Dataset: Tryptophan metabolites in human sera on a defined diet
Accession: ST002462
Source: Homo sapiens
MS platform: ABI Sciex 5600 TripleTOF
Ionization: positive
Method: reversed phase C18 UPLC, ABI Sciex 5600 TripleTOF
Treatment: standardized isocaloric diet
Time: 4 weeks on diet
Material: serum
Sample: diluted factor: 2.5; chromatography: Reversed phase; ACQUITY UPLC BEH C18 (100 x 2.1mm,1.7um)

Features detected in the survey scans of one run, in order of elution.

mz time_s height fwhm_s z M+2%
464.369 883 6.6e2 25 1 -
67.033 883 6.2e2 44 - -
228.256 892 2.1e4 9 - -
324.326 892 4.0e3 21 1 -
346.310 892 2.7e3 23 - -
60.048 892 1.5e3 51 - -
122.107 897 1.0e3 53 1 -
352.286 899 5.8e3 11 1 -
451.216 899 1.2e3 11 1 -
375.364 899 6.2e2 14 - -
172.150 902 7.6e2 9 - -
401.336 904 2.4e3 9 1 -
482.374 906 1.7e3 11 - -
472.353 909 1.5e3 7 1 -
493.334 911 9.6e3 7 1 -
278.278 913 1.3e3 16 - -
254.274 915 3.6e4 7 1 -
352.285 915 3.8e3 7 1 -
155.121 915 2.5e3 7 - -
441.333 915 1.5e3 16 1 -
109.110 915 1.5e3 14 - -
306.274 915 1.0e3 14 - -
171.117 915 8.2e2 14 - -
153.105 915 6.1e2 14 - -
310.344 918 8.6e4 16 1 -
293.316 920 2.0e3 14 1 -
409.303 920 1.3e3 7 - -
333.316 920 1.1e3 11 1 -
332.329 920 1.1e3 14 - -
309.367 920 7.9e2 18 - -
416.364 922 1.6e3 9 - -
315.210 922 1.5e3 9 1 -
469.442 922 1.0e3 14 - -
313.362 922 9.2e2 21 - -
331.301 922 7.7e2 7 - -
367.326 922 7.7e2 7 - -
491.428 922 7.5e2 11 1 -
309.238 925 1.4e3 11 1 -
315.290 925 1.3e3 14 2 -
482.380 927 1.3e4 9 1 -
254.275 929 9.9e3 9 1 -
281.694 929 1.9e3 11 - -
56.053 929 1.2e3 18 - -
312.360 932 2.3e3 12 - -
277.246 932 6.6e2 7 - -
399.319 934 8.9e2 7 1 -
421.304 936 1.7e3 7 - -
473.399 936 1.1e3 11 1 -
429.368 936 1.0e3 9 1 -
283.294 938 1.9e4 14 1 -
265.281 938 1.4e4 14 1 2
247.268 941 2.6e3 14 1 -
213.206 941 7.0e2 14 - -
199.189 941 6.3e2 14 1 -
242.273 943 5.1e3 7 - -
348.326 943 3.3e3 16 1 -
326.342 943 2.7e3 9 1 -
451.216 943 1.3e3 11 1 -
280.294 948 7.7e4 9 1 -
485.368 948 6.1e3 9 1 -
336.363 948 4.9e3 9 1 -
469.443 948 2.7e3 14 1 -
376.360 948 2.4e3 9 1 6
491.428 948 1.8e3 14 1 8
471.187 948 7.5e2 9 1 -
449.200 950 2.9e3 12 1 -
308.328 950 1.4e3 18 - -
285.309 955 7.0e2 23 - -
466.382 957 1.6e3 9 - -
280.293 961 9.8e4 14 1 3
263.265 961 1.4e4 14 1 -
245.252 961 3.4e3 14 1 6
302.279 961 2.9e3 14 1 3
279.411 961 8.5e2 14 - -
310.344 968 1.1e4 16 1 3
268.292 973 1.9e3 9 1 -
255.224 975 9.4e2 14 - -
352.360 975 8.6e2 9 - -
374.344 975 7.1e2 9 - -
343.826 978 7.9e2 55 - -
303.265 982 1.9e3 7 - -
283.293 984 1.3e3 16 1 -
336.316 987 3.4e3 30 2 -
499.385 987 1.8e3 7 - -
355.323 987 1.1e3 9 - -
385.376 987 1.1e3 99 1 -
397.378 987 1.1e3 37 2 -
265.280 987 1.0e3 12 1 -
337.313 987 1.0e3 28 - -
380.320 989 1.1e3 12 1 -
268.292 989 9.5e2 11 - -
338.379 998 4.3e4 23 1 -
279.261 998 2.0e4 9 1 -
261.248 998 1.1e3 14 - -
443.386 998 1.1e3 21 1 -
321.349 1001 7.6e2 18 1 -
357.292 1003 6.3e2 21 - -
474.521 1003 6.2e2 21 - -
329.307 1005 9.3e3 12 2 -
356.334 1005 4.4e3 14 2 -
340.391 1005 3.9e3 21 1 -
343.326 1005 3.2e3 9 - -
487.415 1005 2.9e3 14 - -
184.091 1005 2.3e3 12 1 -
384.368 1005 1.9e3 12 - -
328.299 1005 1.7e3 12 2 -
384.872 1005 1.7e3 9 1 -
421.403 1005 7.9e2 14 - -
357.791 1005 7.3e2 9 - -
360.364 1005 6.9e2 16 - -
403.322 1005 6.8e2 14 - -
264.296 1005 6.7e2 9 - -
256.291 1012 1.8e5 9 1 3
255.485 1012 2.4e3 7 - -
278.275 1012 9.4e2 9 - -
413.313 1019 2.0e4 25 1 7
54.012 1019 7.4e3 28 - -
279.189 1021 1.8e3 23 1 -
113.142 1021 6.8e2 23 1 -
391.329 1024 1.1e4 23 1 7
149.037 1024 1.8e3 25 1 -
261.176 1024 1.2e3 25 1 -
400.374 1024 7.9e2 9 1 -
436.392 1024 7.0e2 23 1 -
352.257 1028 9.0e2 9 - -
354.255 1028 7.0e2 14 - -
68.016 1028 6.8e2 28 - -
343.325 1030 1.5e3 25 2 -
350.334 1030 7.1e2 14 2 -
357.338 1030 6.8e2 44 2 -
184.091 1033 1.0e3 11 - -
56.053 1033 9.3e2 25 1 -
60.048 1037 1.4e3 28 - -
122.107 1037 1.0e3 28 1 -
304.295 1044 3.9e3 16 1 -
282.309 1049 2.3e5 14 - -
329.284 1049 2.0e3 9 - -
283.312 1051 1.3e5 16 1 1
265.281 1051 2.5e4 9 1 -
247.268 1051 6.8e3 14 1 -
281.421 1051 5.4e3 16 - -
160.632 1051 6.9e2 14 - -
269.255 1053 2.5e3 7 - -
283.171 1053 6.2e2 18 - -
255.259 1056 2.1e3 9 1 -
237.246 1056 2.0e3 11 1 -
414.317 1058 1.1e3 25 - -
282.309 1067 1.4e5 18 - -
283.312 1074 6.5e4 18 1 1
265.281 1074 7.5e3 14 1 -
247.268 1074 3.0e3 11 1 -
304.294 1074 2.5e3 16 - -
281.420 1074 2.5e3 16 - -
384.368 1074 8.4e2 21 - -
305.281 1081 1.2e4 9 1 2
287.268 1081 1.4e3 9 1 -
184.091 1083 2.0e3 9 - -
264.296 1083 1.0e3 11 - -
353.339 1083 9.1e2 16 - -
371.360 1083 8.4e2 12 - -
385.377 1083 8.0e2 30 2 -
344.827 1083 6.4e2 14 - -
177.144 1088 9.5e2 9 - -
343.826 1095 9.6e3 34 - -
308.328 1095 6.8e2 11 1 -
371.308 1097 7.5e2 51 2 -
343.325 1104 1.8e4 37 1 -
270.308 1104 2.4e3 9 1 -
413.314 1106 2.8e3 23 1 8
263.265 1109 1.6e4 11 1 3
281.278 1109 1.6e4 11 1 3
245.252 1109 3.0e3 11 1 -
337.205 1109 6.9e2 11 1 48
211.190 1109 6.6e2 11 - -
325.247 1109 6.2e2 11 1 -
366.414 1111 9.6e2 30 - -
331.300 1116 2.0e3 11 1 -
308.329 1120 6.3e2 14 1 -
122.107 1125 9.4e2 83 - -
60.048 1127 1.2e3 97 - -
56.053 1132 1.1e3 87 - -
412.825 1141 1.1e3 25 1 -
408.354 1145 6.0e3 14 1 4
228.219 1145 4.9e3 12 1 -
226.204 1145 4.8e3 12 1 -
208.190 1145 9.8e2 12 - -
173.149 1145 9.7e2 12 1 -
244.216 1145 9.4e2 12 - -
191.161 1145 9.3e2 12 1 -
250.204 1145 8.2e2 12 - -
211.190 1145 7.8e2 12 - -
342.317 1148 4.7e3 14 2 -
369.393 1148 3.1e3 39 1 4
209.175 1148 1.4e3 12 1 -
411.817 1148 1.1e3 21 - -
362.344 1148 8.3e2 9 1 -
370.300 1148 7.2e2 21 2 -
193.178 1148 6.5e2 9 - -
266.201 1148 6.1e2 9 - -
